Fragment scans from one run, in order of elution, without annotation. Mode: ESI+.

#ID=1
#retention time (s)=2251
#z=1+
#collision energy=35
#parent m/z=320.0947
Mass	rel. int.
182.0455	11
188.1516	9
198.0826	11
215.1579	11
216.0932	17
228.1226	8
230.0965	13
231.0446	8
247.2969	9
248.1638	39
256.0762	40
258.1747	8
260.1922	52
274.1319	96
276.1724	13
284.1465	8
292.2894	9
302.1224	100

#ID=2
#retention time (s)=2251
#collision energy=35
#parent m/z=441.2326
Mass	rel. int.
146.9813	18
162.8132	11
240.2611	11
259.1863	10
261.2103	12
279.0541	34
309.1372	100
320.3177	11
347.3473	21
375.3184	21
384.2690	10
396.3298	59
397.3624	13
405.2191	11
420.7538	9
422.2953	47
423.2332	64
433.2380	11

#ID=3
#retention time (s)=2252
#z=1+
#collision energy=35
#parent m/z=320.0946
Mass	rel. int.
182.1225	10
188.1277	9
198.0766	10
214.2267	9
215.1495	9
216.1899	16
228.2558	7
230.0846	13
231.0857	10
248.0962	35
256.1060	41
258.0940	8
260.0662	47
274.1213	100
276.1918	17
284.1787	7
292.1821	6
302.0815	84

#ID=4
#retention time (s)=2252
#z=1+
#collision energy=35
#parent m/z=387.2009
Mass	rel. int.
139.1380	4
149.0409	8
167.0331	34
189.1045	11
193.1004	10
207.1402	100
211.0431	7
225.0801	35
243.0971	3
323.1876	6
327.1091	4
340.6998	5
341.3849	7
343.2558	8
355.3676	3
369.1691	60
371.9247	5
378.2754	5

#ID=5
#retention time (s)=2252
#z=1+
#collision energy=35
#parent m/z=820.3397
Mass	rel. int.
338.1827	35
361.2443	41
478.3071	28
482.3631	28
511.1124	54
516.4415	35
566.1071	41
581.4357	51
600.6165	26
657.5394	41
658.5145	53
705.3519	54
760.5832	100
789.2585	46
798.6910	72
802.3674	84
806.4539	69
810.6359	30

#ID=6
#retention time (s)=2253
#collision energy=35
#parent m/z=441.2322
Mass	rel. int.
146.8433	25
240.2570	11
261.1794	13
279.1767	41
295.1389	11
309.1505	100
320.1035	14
353.0705	12
375.2806	31
379.7628	12
396.2409	36
397.3509	16
398.1653	12
399.6675	12
405.2244	16
423.3286	46
431.7266	26
432.7718	14

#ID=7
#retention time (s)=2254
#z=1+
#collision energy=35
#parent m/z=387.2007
Mass	rel. int.
139.1058	9
149.1072	9
161.1338	5
163.1496	7
167.0531	27
189.1402	10
193.1085	6
207.1407	100
210.9466	8
224.2354	7
225.0444	34
314.3135	5
323.0682	5
329.2014	5
343.2551	10
351.2080	5
369.2687	46
378.0033	6

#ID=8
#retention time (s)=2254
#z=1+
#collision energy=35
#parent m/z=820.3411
Mass	rel. int.
288.1658	69
406.3168	71
450.2004	62
503.1924	31
528.3694	30
665.3433	40
673.7131	34
705.1609	41
711.5825	88
719.3299	56
729.7536	100
735.4707	33
758.3726	54
769.1213	70
772.2265	94
779.8589	66
791.3088	66
801.4561	30

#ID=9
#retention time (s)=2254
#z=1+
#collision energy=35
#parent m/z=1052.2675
Mass	rel. int.
299.2239	6
801.7239	6
848.5724	8
869.6782	7
889.2579	5
943.3776	6
949.0913	100
970.7285	9
981.1619	8
986.9658	27
993.8684	5
1002.7439	5
1007.2986	6
1017.5667	5
1019.2788	40
1025.4548	5
1028.2424	5
1037.7089	9

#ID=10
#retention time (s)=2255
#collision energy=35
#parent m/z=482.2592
Mass	rel. int.
153.1291	22
248.9907	31
301.1485	10
320.2650	23
333.0779	24
350.1351	7
353.1169	6
361.1423	8
383.0784	8
417.0368	9
419.0932	23
436.3300	11
439.2513	6
457.9878	6
464.2995	100
465.2347	8
470.7878	16
473.3995	30

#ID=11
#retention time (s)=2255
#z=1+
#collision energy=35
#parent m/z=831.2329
Mass	rel. int.
258.2466	2
286.1600	10
301.1087	100

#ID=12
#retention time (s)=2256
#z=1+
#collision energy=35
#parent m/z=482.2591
Mass	rel. int.
153.1266	38
230.9525	6
249.0103	22
318.2085	5
319.0411	5
320.1223	7
334.3830	6
392.1329	6
406.1072	5
422.2820	8
436.7305	9
445.0608	6
446.3204	12
464.2025	100
465.3817	9
469.4713	7
473.2298	19
473.8799	11

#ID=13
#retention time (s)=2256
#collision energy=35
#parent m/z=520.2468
Mass	rel. int.
254.1875	31
258.0995	13
307.0701	43
307.9482	46
339.2442	14
340.1869	15
350.2315	11
358.2673	23
373.2549	19
386.2546	18
388.3725	14
428.2313	15
433.4127	11
460.4272	17
476.2722	12
477.2994	11
484.2186	15
502.1904	100

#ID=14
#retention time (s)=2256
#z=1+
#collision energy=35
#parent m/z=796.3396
Mass	rel. int.
388.3890	27
403.8798	100
408.3798	66
472.3035	59
483.3532	41
533.1639	33
634.3127	36
658.9679	40
682.3467	37
717.3369	49
751.8254	46
752.4767	40
762.2141	96
765.4933	46
778.4325	43
782.7308	55
783.7197	34
785.3303	56

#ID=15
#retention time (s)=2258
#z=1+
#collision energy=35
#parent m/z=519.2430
Mass	rel. int.
254.1247	18
271.1985	15
272.2585	22
306.9799	49
307.9263	18
344.3307	25
388.1571	22
390.8284	16
398.9979	18
417.0621	15
453.9440	19
458.5081	18
471.1381	19
501.7017	30
502.4650	100
503.2351	17
510.7039	26
511.3354	16

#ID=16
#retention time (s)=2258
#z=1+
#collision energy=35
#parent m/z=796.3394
Mass	rel. int.
405.7303	39
487.4985	32
489.4780	29
501.8050	30
513.5132	50
620.2003	32
634.0499	32
639.6736	36
672.6727	83
734.1385	100
736.0499	41
741.5587	44
751.7264	48
756.6274	80
761.9312	50
762.6355	30
774.7281	44
778.3613	45

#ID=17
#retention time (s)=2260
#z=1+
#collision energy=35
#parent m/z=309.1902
Mass	rel. int.
129.0922	24
137.0505	29
146.9469	88
165.1555	43
187.0277	21
219.1052	9
221.0613	9
231.2741	15
249.0934	17
262.9886	31
265.3009	9
273.2386	16
281.2533	31
289.9215	11
291.0517	100
292.1360	14
294.1765	29
295.0677	10

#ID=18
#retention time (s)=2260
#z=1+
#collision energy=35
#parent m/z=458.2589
Mass	rel. int.
146.9902	10
213.1757	12
249.3138	10
288.3125	13
289.0620	12
296.1521	9
306.3653	95
308.8044	72
321.0003	16
321.8675	17
339.8367	15
411.2366	9
413.2961	22
414.3557	10
439.1362	52
440.2305	93
440.8507	100
449.4749	11

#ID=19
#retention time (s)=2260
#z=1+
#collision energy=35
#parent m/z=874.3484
Mass	rel. int.
271.2396	41
287.2377	33
521.4055	26
532.4508	65
632.4254	54
686.2866	36
690.7059	27
696.8967	58
697.8730	27
711.5374	59
727.4699	30
728.1453	32
762.6837	32
777.0067	58
791.8118	49
818.3170	45
855.1658	89
856.1157	100

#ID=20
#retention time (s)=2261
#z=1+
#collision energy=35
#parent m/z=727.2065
Mass	rel. int.
271.0866	51
272.1979	7
317.1555	12
318.1301	1
433.1491	100
434.2730	19
475.2375	1
479.1312	10
480.2364	2
547.0375	1
565.2365	9
566.3107	2
577.2427	1
595.1517	97
596.2471	20
709.4053	1

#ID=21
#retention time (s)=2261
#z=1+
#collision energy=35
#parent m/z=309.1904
Mass	rel. int.
129.0131	7
137.0335	9
146.9343	42
165.1271	20
231.0020	14
237.1141	6
245.0946	7
249.0555	6
263.0246	18
265.2134	17
267.0172	9
273.1285	9
277.1982	17
278.2875	7
281.1634	13
290.1607	7
291.2646	100
292.2079	11

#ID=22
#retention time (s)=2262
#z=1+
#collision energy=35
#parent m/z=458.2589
Mass	rel. int.
213.1655	13
272.1978	7
288.1979	17
289.1704	7
290.2343	7
306.1706	100
308.1476	11
308.8797	31
320.7100	6
321.8244	11
339.8703	8
413.4002	14
414.2667	12
415.3583	8
439.2768	24
440.3328	66
441.0490	39
448.8552	11

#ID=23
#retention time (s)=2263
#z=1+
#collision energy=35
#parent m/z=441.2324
Mass	rel. int.
231.0148	19
240.1223	20
279.1005	37
280.1259	99
313.2435	24
321.9729	73
335.0344	17
354.2355	18
375.4389	71
380.0443	17
381.2596	22
395.8803	40
397.4491	20
398.3508	44
406.2418	24
412.1806	70
424.3598	100
432.4944	17

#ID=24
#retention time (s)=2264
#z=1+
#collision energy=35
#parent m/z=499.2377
Mass	rel. int.
279.2089	13
311.0992	9
321.1987	66
323.1660	100
350.2293	12
367.2418	6
417.8346	6
424.4957	6
433.2206	18
433.8426	11
436.0617	13
453.1317	5
455.0970	6
463.1364	11
470.3074	12
479.2627	23
481.0392	31
482.2032	48

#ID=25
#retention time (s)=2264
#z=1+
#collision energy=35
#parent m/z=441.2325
Mass	rel. int.
146.9171	12
279.0727	21
280.1172	55
291.0587	12
308.2696	12
309.0139	14
322.0480	12
361.2252	17
375.4263	28
381.0812	13
382.1582	39
396.2180	15
398.2298	15
412.0477	26
423.2523	27
424.2319	100
432.6629	22
433.6682	25

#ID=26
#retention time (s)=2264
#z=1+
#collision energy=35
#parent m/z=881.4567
Mass	rel. int.
390.7267	28
465.1833	36
466.9648	45
634.4390	23
645.9053	46
661.6006	36
695.5851	22
718.2934	60
720.4886	26
747.3546	33
788.6782	26
802.3344	36
822.4158	46
845.1709	40
858.6578	37
862.7503	61
863.5718	100
868.4025	48

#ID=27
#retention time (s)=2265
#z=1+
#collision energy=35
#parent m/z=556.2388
Mass	rel. int.
307.2558	13
311.1217	20
323.2704	10
340.9856	50
358.3231	17
359.0484	15
380.1743	12
423.3581	12
436.1373	11
494.2449	13
496.1099	18
496.9991	18
520.3886	63
521.1037	100
537.5272	21
538.2419	50
545.5511	10
547.2509	10

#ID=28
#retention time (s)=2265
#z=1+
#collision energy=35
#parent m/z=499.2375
Mass	rel. int.
321.2109	52
323.1998	100
337.2620	10
338.9481	11
365.1869	9
367.2531	9
396.1874	7
412.3164	12
418.0973	10
433.3837	35
436.2680	9
437.4666	8
454.5433	9
474.5778	8
479.3362	18
481.1425	68
482.1849	45
489.9055	9

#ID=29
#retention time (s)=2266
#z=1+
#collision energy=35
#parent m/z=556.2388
Mass	rel. int.
311.2566	8
323.2986	22
341.0729	41
342.2420	9
358.8928	24
371.2592	8
378.0475	7
379.1332	9
380.1529	7
388.7970	8
394.2269	13
407.4456	7
457.4320	11
492.1260	6
513.2475	12
519.5309	9
520.9039	100
538.1353	50

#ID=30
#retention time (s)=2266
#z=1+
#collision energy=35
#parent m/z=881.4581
Mass	rel. int.
507.5246	44
582.7712	43
719.3583	65
719.9988	54
732.9719	36
733.8014	62
735.9590	38
758.4863	59
775.6282	52
788.4914	55
806.2759	58
821.1076	48
825.1097	43
836.8633	87
837.8049	49
862.9741	95
864.8076	40
866.4048	100

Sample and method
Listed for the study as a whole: Petroselinum crispum, blank sample
Mass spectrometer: LTQ-FT (Thermo Fisher Scientific)
Sample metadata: organism: Petroselinum crispum; cultivar: Paramount; tissue: shoot; treatment: cultivation shelf grown
Study: LC-MS analysis of parsley
Repository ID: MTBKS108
